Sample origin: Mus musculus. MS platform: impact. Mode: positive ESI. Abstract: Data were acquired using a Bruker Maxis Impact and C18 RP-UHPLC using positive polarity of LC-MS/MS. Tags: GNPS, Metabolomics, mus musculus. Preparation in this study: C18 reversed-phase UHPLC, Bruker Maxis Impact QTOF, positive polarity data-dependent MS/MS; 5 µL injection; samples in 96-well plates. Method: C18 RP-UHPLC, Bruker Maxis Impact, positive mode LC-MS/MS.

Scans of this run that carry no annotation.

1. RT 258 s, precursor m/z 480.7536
<91.052, 6>
<119.047, 12>
<136.074, 100>
<137.077, 12>
<147.042, 11>
<167.080, 7>
<169.131, 13>
<181.095, 26>
<275.098, 8>
<292.126, 26>
<293.128, 6>
<421.167, 11>
<457.725, 13>
<458.228, 7>

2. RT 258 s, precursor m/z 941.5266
<136.073, 47>
<181.095, 27>
<231.167, 15>
<292.126, 70>
<421.167, 54>
<441.302, 23>
<730.368, 19>
<730.945, 21>
<731.446, 17>
<825.944, 19>
<826.446, 19>
<882.486, 15>
<882.987, 15>
<941.527, 100>

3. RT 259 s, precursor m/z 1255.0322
<292.126, 17>
<421.167, 19>
<441.302, 10>
<730.369, 9>
<730.945, 10>
<731.446, 8>
<825.944, 10>
<826.447, 9>
<882.486, 10>
<882.988, 9>
<941.025, 96>
<941.526, 100>
<942.028, 55>
<942.529, 23>

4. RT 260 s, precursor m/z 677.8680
<150.056, 38>
<171.147, 74>
<199.106, 24>
<199.142, 100>
<227.100, 67>
<245.126, 17>
<249.123, 29>
<298.209, 18>
<326.168, 24>
<342.178, 38>
<455.260, 41>
<475.217, 31>
<583.317, 81>
<584.319, 29>

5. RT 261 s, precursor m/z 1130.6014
<159.089, 35>
<228.132, 42>
<231.167, 34>
<315.142, 42>
<359.202, 36>
<470.231, 52>
<600.271, 35>
<617.297, 77>
<713.353, 33>
<730.379, 69>
<941.025, 62>
<941.526, 68>
<942.029, 37>
<1130.600, 100>

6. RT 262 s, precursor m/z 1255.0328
<136.073, 8>
<292.126, 23>
<421.168, 25>
<441.303, 13>
<730.369, 10>
<730.943, 11>
<825.944, 10>
<826.448, 10>
<882.486, 9>
<882.987, 10>
<941.025, 98>
<941.527, 100>
<942.028, 55>
<942.530, 23>

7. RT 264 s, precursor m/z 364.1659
<103.053, 18>
<120.079, 100>
<121.082, 9>
<222.098, 8>
<228.100, 4>
<262.121, 6>
<275.129, 5>
<285.125, 6>
<317.137, 7>
<326.141, 38>
<349.146, 8>

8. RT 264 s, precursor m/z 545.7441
<120.080, 32>
<335.154, 18>
<349.154, 10>
<358.157, 42>
<358.659, 14>
<399.674, 100>
<400.175, 49>
<400.678, 14>
<413.672, 30>
<414.173, 19>
<422.677, 23>
<472.213, 20>
<472.711, 18>
<545.745, 32>

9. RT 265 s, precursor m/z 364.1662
<103.052, 19>
<120.079, 100>
<121.083, 9>
<213.093, 5>
<221.093, 4>
<222.095, 6>
<244.094, 6>
<262.123, 7>
<284.127, 5>
<285.125, 6>
<317.140, 8>
<319.092, 6>
<326.142, 36>
<341.149, 5>

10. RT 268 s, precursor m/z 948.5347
<136.074, 32>
<181.095, 21>
<292.126, 100>
<293.129, 15>
<435.183, 54>
<436.184, 13>
<441.302, 23>
<730.945, 21>
<731.447, 17>
<744.386, 14>
<832.952, 15>
<833.454, 15>
<889.995, 13>
<948.534, 97>

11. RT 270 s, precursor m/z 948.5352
<136.074, 34>
<181.095, 22>
<211.142, 12>
<231.168, 13>
<292.126, 100>
<293.130, 16>
<435.184, 51>
<436.184, 13>
<441.303, 21>
<730.945, 17>
<731.447, 14>
<744.386, 13>
<832.954, 12>
<948.534, 77>

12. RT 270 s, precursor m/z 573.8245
<86.095, 22>
<120.079, 10>
<129.100, 23>
<156.100, 8>
<172.070, 13>
<201.121, 100>
<202.125, 10>
<229.116, 25>
<242.184, 9>
<257.160, 10>
<285.153, 35>
<370.242, 7>
<398.236, 10>
<408.220, 12>

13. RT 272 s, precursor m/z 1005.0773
<120.079, 45>
<129.100, 29>
<226.116, 25>
<296.157, 21>
<323.169, 31>
<392.190, 24>
<395.224, 30>
<410.199, 26>
<430.225, 21>
<526.266, 22>
<527.276, 100>
<528.279, 27>
<640.360, 35>
<1005.076, 30>

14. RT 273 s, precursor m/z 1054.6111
<136.074, 17>
<199.178, 13>
<227.173, 23>
<292.126, 24>
<421.167, 23>
<441.303, 20>
<518.292, 16>
<534.250, 13>
<647.333, 46>
<648.336, 17>
<939.028, 12>
<939.529, 13>
<956.536, 12>
<1054.611, 100>

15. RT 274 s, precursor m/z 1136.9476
<147.075, 8>
<260.158, 9>
<342.177, 9>
<392.189, 7>
<455.261, 14>
<601.328, 100>
<602.331, 35>
<603.331, 7>
<638.343, 8>
<640.358, 17>
<700.395, 8>
<887.958, 7>
<888.458, 7>
<1032.600, 11>

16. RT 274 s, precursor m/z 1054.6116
<136.074, 18>
<199.178, 13>
<227.173, 25>
<292.126, 26>
<390.236, 12>
<421.168, 25>
<441.303, 21>
<518.293, 18>
<534.251, 13>
<647.334, 48>
<648.337, 17>
<939.029, 12>
<939.530, 13>
<1054.612, 100>

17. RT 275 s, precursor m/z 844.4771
<183.147, 37>
<187.142, 95>
<188.145, 11>
<211.142, 42>
<215.137, 45>
<245.183, 13>
<316.183, 8>
<342.236, 100>
<343.239, 21>
<431.210, 17>
<530.278, 7>
<552.370, 10>
<607.314, 8>
<844.477, 19>

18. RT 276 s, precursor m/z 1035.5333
<120.079, 17>
<323.168, 34>
<392.189, 51>
<395.225, 15>
<410.200, 32>
<491.256, 31>
<526.264, 17>
<543.309, 13>
<640.360, 100>
<641.363, 35>
<673.330, 14>
<922.455, 13>
<942.816, 13>
<943.149, 12>

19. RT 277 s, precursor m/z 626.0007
<86.095, 7>
<110.070, 7>
<159.089, 12>
<183.146, 11>
<188.069, 40>
<189.080, 8>
<205.095, 23>
<211.141, 8>
<217.080, 11>
<292.127, 17>
<541.006, 12>
<622.022, 21>
<623.025, 100>
<624.028, 15>

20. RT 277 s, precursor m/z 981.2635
<120.079, 100>
<129.100, 86>
<216.132, 52>
<217.132, 44>
<226.116, 54>
<296.158, 41>
<323.169, 54>
<392.190, 70>
<395.225, 56>
<410.199, 52>
<526.264, 54>
<640.360, 98>
<673.333, 43>
<904.141, 54>

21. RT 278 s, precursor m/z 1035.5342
<120.079, 17>
<323.169, 34>
<392.190, 52>
<395.225, 16>
<410.200, 30>
<491.257, 32>
<526.266, 18>
<543.309, 14>
<640.361, 100>
<641.363, 33>
<673.330, 15>
<809.372, 12>
<922.455, 15>
<942.817, 15>

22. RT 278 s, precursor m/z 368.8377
<91.052, 6>
<103.053, 11>
<120.079, 100>
<121.083, 8>
<257.102, 4>
<275.121, 5>
<277.119, 5>
<317.134, 10>
<326.140, 9>
<333.151, 29>
<347.149, 6>

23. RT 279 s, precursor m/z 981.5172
<120.079, 98>
<129.100, 92>
<136.074, 78>
<217.131, 100>
<226.117, 71>
<227.101, 55>
<235.143, 79>
<245.126, 73>
<323.170, 60>
<326.169, 58>
<392.188, 71>
<395.225, 58>
<475.218, 63>
<640.362, 93>

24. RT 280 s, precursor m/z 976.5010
<136.074, 69>
<217.131, 76>
<226.116, 26>
<235.142, 100>
<245.126, 47>
<263.137, 56>
<340.159, 52>
<475.219, 37>
<700.353, 31>
<700.854, 28>
<709.693, 34>
<710.028, 37>
<756.893, 27>
<910.968, 31>

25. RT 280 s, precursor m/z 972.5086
<136.074, 72>
<217.131, 81>
<227.101, 37>
<235.142, 100>
<245.126, 53>
<263.136, 62>
<326.168, 33>
<340.159, 53>
<475.218, 65>
<583.318, 34>
<638.343, 39>
<700.354, 35>
<709.694, 32>
<756.894, 32>

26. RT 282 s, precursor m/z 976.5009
<136.074, 82>
<217.131, 90>
<226.117, 36>
<235.141, 100>
<245.126, 61>
<263.136, 64>
<340.159, 60>
<475.217, 46>
<700.353, 32>
<709.695, 37>
<710.027, 40>
<756.895, 29>
<910.715, 29>
<910.967, 29>

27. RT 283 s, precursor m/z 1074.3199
<227.100, 61>
<230.111, 25>
<296.195, 27>
<326.168, 56>
<455.261, 32>
<475.218, 98>
<476.222, 29>
<529.291, 23>
<583.319, 100>
<584.322, 36>
<638.346, 42>
<908.479, 24>
<1057.531, 45>
<1058.531, 27>

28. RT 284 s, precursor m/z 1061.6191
<227.100, 27>
<245.127, 16>
<279.169, 13>
<326.168, 46>
<471.219, 24>
<505.261, 100>
<506.264, 14>
<562.298, 17>
<570.286, 25>
<749.381, 91>
<750.382, 22>
<788.391, 13>
<820.416, 26>
<887.458, 22>

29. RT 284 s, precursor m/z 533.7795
<120.079, 100>
<121.082, 8>
<169.095, 13>
<180.100, 52>
<181.102, 8>
<199.105, 17>
<217.131, 35>
<219.147, 30>
<227.101, 43>
<245.126, 32>
<247.142, 23>
<326.168, 12>
<374.167, 8>
<471.221, 10>

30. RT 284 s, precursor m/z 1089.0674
<120.079, 16>
<187.143, 21>
<323.169, 40>
<392.190, 57>
<393.193, 12>
<395.225, 18>
<410.201, 36>
<491.257, 37>
<509.268, 15>
<526.265, 19>
<543.309, 13>
<640.360, 100>
<641.365, 32>
<673.333, 16>

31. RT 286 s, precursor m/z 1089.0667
<120.079, 25>
<187.142, 22>
<323.168, 61>
<392.190, 85>
<393.191, 20>
<395.224, 24>
<410.200, 55>
<491.257, 54>
<509.269, 22>
<526.264, 24>
<640.360, 100>
<641.363, 34>
<673.330, 24>
<840.474, 29>

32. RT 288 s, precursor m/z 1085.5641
<120.079, 28>
<219.131, 24>
<323.169, 65>
<392.189, 100>
<395.225, 28>
<410.200, 60>
<491.257, 61>
<509.268, 29>
<526.266, 28>
<622.351, 22>
<640.360, 76>
<641.363, 26>
<673.332, 27>
<840.475, 43>

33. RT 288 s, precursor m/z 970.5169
<197.127, 32>
<227.100, 38>
<235.142, 45>
<241.115, 31>
<245.127, 29>
<263.138, 42>
<296.195, 33>
<326.167, 29>
<342.178, 31>
<455.261, 45>
<489.233, 64>
<583.318, 100>
<584.320, 37>
<638.344, 41>

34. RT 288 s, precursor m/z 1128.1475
<261.157, 28>
<340.159, 20>
<342.179, 12>
<374.242, 22>
<601.328, 100>
<602.331, 62>
<603.334, 18>
<638.344, 13>
<794.400, 18>
<827.954, 21>
<828.456, 17>
<1032.600, 13>
<1033.602, 15>
<1128.145, 35>

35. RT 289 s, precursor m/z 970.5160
<120.079, 36>
<136.074, 31>
<217.131, 43>
<227.099, 53>
<235.142, 36>
<245.125, 40>
<263.138, 60>
<326.168, 41>
<342.179, 33>
<455.261, 42>
<489.233, 55>
<583.318, 100>
<584.322, 34>
<638.345, 51>

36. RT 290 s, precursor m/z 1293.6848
<227.101, 38>
<263.138, 19>
<326.168, 51>
<455.261, 23>
<475.217, 39>
<489.233, 100>
<490.238, 24>
<583.319, 79>
<584.322, 29>
<638.342, 14>
<887.958, 14>
<888.460, 17>
<1032.597, 17>
<1071.544, 20>

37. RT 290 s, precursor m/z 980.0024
<120.079, 100>
<129.100, 85>
<136.073, 69>
<169.131, 44>
<187.143, 60>
<216.132, 58>
<217.132, 84>
<226.118, 61>
<235.141, 44>
<245.125, 52>
<296.157, 45>
<326.169, 57>
<395.225, 50>
<904.139, 53>

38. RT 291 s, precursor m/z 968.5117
<86.095, 10>
<169.132, 15>
<183.148, 28>
<197.126, 20>
<211.142, 28>
<326.168, 34>
<342.236, 100>
<343.239, 20>
<542.745, 9>
<583.320, 10>
<649.813, 9>
<658.817, 12>
<659.317, 10>
<706.353, 9>

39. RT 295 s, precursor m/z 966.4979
<217.130, 57>
<226.116, 44>
<227.100, 79>
<235.142, 56>
<245.126, 48>
<263.137, 63>
<326.168, 48>
<337.220, 38>
<340.159, 100>
<365.213, 47>
<453.242, 51>
<475.218, 88>
<583.319, 55>
<609.335, 39>

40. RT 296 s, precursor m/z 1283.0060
<227.101, 35>
<326.168, 37>
<340.159, 18>
<360.190, 16>
<457.262, 17>
<475.218, 100>
<476.221, 24>
<583.318, 44>
<584.320, 16>
<638.344, 23>
<1056.056, 20>
<1056.557, 23>
<1057.537, 29>
<1058.536, 17>

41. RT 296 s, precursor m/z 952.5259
<226.116, 29>
<227.100, 74>
<326.168, 53>
<340.159, 65>
<342.178, 30>
<365.216, 30>
<453.241, 34>
<455.260, 36>
<457.261, 52>
<475.218, 38>
<583.319, 100>
<584.320, 31>
<638.344, 40>
<933.531, 33>

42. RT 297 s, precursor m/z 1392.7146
<169.132, 14>
<197.126, 21>
<323.170, 10>
<326.168, 44>
<327.172, 8>
<410.200, 9>
<475.216, 8>
<491.259, 8>
<509.267, 9>
<543.307, 9>
<640.361, 100>
<641.365, 34>
<787.423, 8>
<1392.709, 37>

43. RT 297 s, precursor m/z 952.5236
<226.116, 34>
<227.100, 75>
<245.127, 27>
<326.168, 52>
<340.158, 67>
<342.177, 31>
<365.215, 29>
<453.242, 31>
<455.261, 37>
<457.263, 87>
<583.319, 100>
<584.322, 34>
<638.343, 45>
<933.532, 30>

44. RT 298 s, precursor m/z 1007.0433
<201.121, 34>
<227.101, 62>
<296.194, 27>
<300.189, 48>
<326.169, 41>
<340.159, 39>
<453.243, 36>
<455.259, 32>
<475.219, 100>
<583.317, 100>
<584.320, 30>
<638.344, 36>
<908.481, 26>
<933.530, 27>

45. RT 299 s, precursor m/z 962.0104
<217.131, 37>
<226.117, 44>
<241.115, 59>
<245.126, 33>
<263.136, 33>
<340.160, 94>
<365.215, 37>
<453.242, 48>
<455.260, 35>
<489.233, 78>
<583.318, 100>
<584.321, 32>
<638.344, 44>
<933.532, 34>

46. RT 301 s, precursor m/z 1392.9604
<169.131, 15>
<197.127, 19>
<323.169, 6>
<326.168, 42>
<327.171, 7>
<410.202, 10>
<509.267, 8>
<543.307, 9>
<640.361, 100>
<641.364, 30>
<642.363, 6>
<787.428, 9>
<800.373, 7>
<1392.960, 36>

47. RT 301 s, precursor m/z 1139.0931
<120.078, 20>
<129.101, 14>
<323.169, 42>
<392.190, 60>
<395.225, 21>
<410.199, 38>
<491.257, 32>
<509.268, 19>
<526.266, 18>
<640.360, 100>
<641.363, 36>
<673.331, 18>
<840.476, 16>
<904.137, 19>

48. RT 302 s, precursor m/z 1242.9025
<105.064, 25>
<216.096, 100>
<219.132, 22>
<285.117, 32>
<303.129, 59>
<323.167, 21>
<392.189, 29>
<398.201, 28>
<410.200, 34>
<491.255, 35>
<509.269, 21>
<622.351, 25>
<840.474, 58>
<841.476, 31>

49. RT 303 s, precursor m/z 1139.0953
<120.079, 20>
<129.100, 15>
<323.169, 46>
<392.190, 57>
<395.226, 16>
<410.200, 42>
<471.287, 15>
<491.256, 32>
<509.269, 17>
<526.267, 18>
<640.361, 100>
<641.364, 35>
<673.334, 14>
<904.138, 15>

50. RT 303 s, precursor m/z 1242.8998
<105.065, 21>
<216.096, 100>
<219.131, 32>
<285.118, 41>
<303.127, 61>
<323.168, 30>
<392.190, 42>
<398.199, 36>
<410.200, 30>
<491.255, 41>
<509.267, 23>
<622.347, 23>
<840.475, 82>
<841.478, 30>

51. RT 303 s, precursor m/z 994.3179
<120.079, 60>
<129.101, 40>
<216.095, 43>
<216.132, 33>
<323.168, 73>
<392.189, 100>
<395.225, 33>
<410.199, 60>
<491.256, 41>
<526.264, 32>
<640.361, 100>
<641.365, 38>
<904.139, 41>
<904.471, 33>

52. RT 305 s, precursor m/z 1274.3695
<227.100, 23>
<241.116, 48>
<326.167, 22>
<340.180, 28>
<409.241, 21>
<455.260, 24>
<457.262, 22>
<471.278, 93>
<472.282, 31>
<583.320, 100>
<584.321, 31>
<638.346, 45>
<1032.599, 40>
<1053.589, 31>

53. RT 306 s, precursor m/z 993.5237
<120.079, 69>
<129.100, 53>
<216.132, 36>
<217.131, 32>
<323.169, 58>
<326.168, 31>
<392.189, 100>
<395.227, 34>
<410.199, 55>
<491.256, 33>
<526.264, 30>
<640.360, 97>
<641.362, 35>
<904.139, 36>

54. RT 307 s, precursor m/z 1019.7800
<120.079, 46>
<129.101, 41>
<173.127, 41>
<201.121, 33>
<216.096, 36>
<219.132, 54>
<323.170, 60>
<392.191, 100>
<410.201, 59>
<491.256, 54>
<509.268, 37>
<840.476, 53>
<904.136, 43>
<904.476, 39>

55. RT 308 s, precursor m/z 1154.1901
<120.079, 32>
<169.131, 38>
<197.127, 49>
<219.131, 42>
<323.168, 58>
<326.168, 100>
<332.215, 27>
<392.189, 91>
<410.199, 65>
<491.256, 58>
<509.266, 30>
<622.347, 26>
<840.474, 63>
<841.478, 30>

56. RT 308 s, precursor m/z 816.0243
<86.095, 42>
<110.070, 43>
<120.079, 89>
<129.101, 100>
<173.127, 47>
<187.142, 54>
<201.122, 39>
<216.134, 50>
<217.131, 49>
<219.131, 75>
<226.152, 43>
<278.147, 40>
<296.159, 39>
<392.189, 72>

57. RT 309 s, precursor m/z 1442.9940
<169.131, 34>
<197.127, 46>
<323.170, 17>
<326.168, 100>
<327.171, 18>
<410.200, 17>
<475.216, 13>
<491.255, 16>
<509.267, 26>
<622.353, 16>
<840.476, 78>
<841.476, 31>
<1176.083, 13>
<1442.989, 45>

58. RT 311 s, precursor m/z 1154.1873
<120.079, 33>
<169.132, 41>
<197.126, 53>
<219.133, 54>
<323.169, 73>
<326.168, 94>
<332.217, 35>
<392.190, 100>
<410.200, 59>
<491.257, 62>
<509.266, 34>
<622.350, 25>
<840.476, 66>
<841.478, 29>

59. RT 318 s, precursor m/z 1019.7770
<120.079, 51>
<129.101, 40>
<216.097, 35>
<216.132, 37>
<219.132, 48>
<295.139, 29>
<323.168, 55>
<392.189, 100>
<395.226, 30>
<410.201, 70>
<491.256, 45>
<840.477, 37>
<904.137, 42>
<904.478, 39>

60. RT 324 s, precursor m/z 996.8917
<120.080, 55>
<129.100, 41>
<216.133, 49>
<226.116, 30>
<323.169, 54>
<326.169, 30>
<392.190, 89>
<395.225, 32>
<410.199, 60>
<491.257, 37>
<640.360, 100>
<641.365, 40>
<904.142, 41>
<904.472, 37>

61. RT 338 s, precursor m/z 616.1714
<477.988, 2>
<540.005, 4>
<555.159, 3>
<557.158, 30>
<558.015, 2>
<558.163, 13>
<559.165, 3>
<614.178, 8>
<616.172, 100>

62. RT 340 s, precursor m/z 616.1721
<498.143, 1>
<539.998, 3>
<555.163, 3>
<557.159, 28>
<558.016, 1>
<558.161, 12>
<559.163, 2>
<614.176, 7>
<616.171, 100>

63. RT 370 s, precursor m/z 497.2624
<91.052, 13>
<93.069, 11>
<95.084, 10>
<105.068, 12>
<107.084, 9>
<119.084, 15>
<121.099, 8>
<129.053, 17>
<131.083, 9>
<133.099, 16>
<147.116, 9>
<203.177, 17>
<330.277, 11>
<361.272, 100>

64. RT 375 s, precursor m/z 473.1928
<81.069, 5>
<95.084, 10>
<109.099, 7>
<147.116, 6>
<161.131, 5>
<172.951, 6>
<263.236, 5>
<306.275, 24>
<337.204, 7>
<337.270, 100>
<387.150, 5>
<405.159, 13>
<423.171, 10>
<473.196, 23>

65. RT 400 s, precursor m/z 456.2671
<121.060, 4>
<177.112, 6>
<199.094, 4>
<207.055, 4>
<251.078, 5>
<407.197, 5>
<419.174, 9>
<431.250, 4>
<431.748, 5>
<437.185, 4>
<453.259, 33>
<453.758, 32>
<454.259, 5>
<456.267, 100>

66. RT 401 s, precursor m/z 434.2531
<89.057, 10>
<121.064, 13>
<233.192, 19>
<277.092, 17>
<337.269, 15>
<409.230, 17>
<431.246, 64>
<431.743, 67>
<432.245, 32>
<434.253, 100>

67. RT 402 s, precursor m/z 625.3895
<477.984, 3>
<540.001, 7>
<558.013, 3>
<622.025, 61>
<623.026, 14>
<625.388, 100>

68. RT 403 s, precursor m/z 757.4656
<641.349, 1>
<757.466, 100>

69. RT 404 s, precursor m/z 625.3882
<477.986, 6>
<540.003, 13>
<558.013, 4>
<622.024, 100>
<623.027, 25>
<625.387, 26>

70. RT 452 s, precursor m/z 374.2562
<95.085, 7>
<112.027, 16>
<131.000, 36>
<149.011, 42>
<167.021, 19>
<197.119, 10>
<206.121, 7>
<223.047, 12>
<263.236, 8>
<319.194, 27>
<320.197, 5>
<337.203, 100>
<338.207, 19>
<355.214, 12>

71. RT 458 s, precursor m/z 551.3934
<131.000, 15>
<149.011, 18>
<167.021, 9>
<197.118, 34>
<206.123, 29>
<243.142, 16>
<263.235, 8>
<319.193, 17>
<337.203, 66>
<338.207, 16>
<355.214, 9>
<374.256, 100>
<374.758, 52>
<375.259, 11>

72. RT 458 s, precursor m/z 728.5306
<197.119, 7>
<206.123, 6>
<243.141, 5>
<337.203, 8>
<374.256, 84>
<374.758, 45>
<375.259, 12>
<377.264, 100>
<378.268, 16>

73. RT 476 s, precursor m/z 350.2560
<112.028, 9>
<112.987, 6>
<121.032, 5>
<131.000, 26>
<149.010, 37>
<167.020, 12>
<223.047, 24>
<224.047, 5>
<295.193, 21>
<313.204, 48>
<313.272, 8>
<314.207, 9>
<331.214, 100>
<332.217, 23>

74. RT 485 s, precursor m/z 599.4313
<319.191, 18>
<337.204, 100>
<338.206, 20>
<355.216, 10>

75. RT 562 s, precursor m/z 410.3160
<81.069, 10>
<121.102, 7>
<135.115, 6>
<150.065, 7>
<151.075, 100>
<152.079, 16>
<177.094, 6>
<189.090, 16>
<190.095, 6>
<191.106, 26>
<203.107, 11>
<217.126, 7>
<218.128, 8>
<410.313, 6>

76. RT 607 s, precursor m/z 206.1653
<147.080, 7>
<161.096, 5>
<163.112, 18>
<175.110, 12>
<191.143, 100>
<192.146, 7>

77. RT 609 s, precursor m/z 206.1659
<107.049, 5>
<135.078, 7>
<147.075, 4>
<163.111, 8>
<175.110, 16>
<191.142, 100>
<192.144, 13>

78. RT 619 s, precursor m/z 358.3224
<161.094, 9>
<203.141, 25>
<205.157, 8>
<217.158, 12>
<219.175, 100>
<220.178, 14>
<233.193, 5>
<273.222, 20>
<343.301, 21>

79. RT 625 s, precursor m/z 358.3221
<97.100, 5>
<161.096, 5>
<163.110, 5>
<203.140, 13>
<205.159, 10>
<217.157, 5>
<219.173, 100>
<220.177, 15>
<273.220, 11>
<343.300, 19>
<344.302, 6>

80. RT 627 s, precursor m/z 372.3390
<175.110, 6>
<217.157, 30>
<233.189, 100>
<234.192, 18>
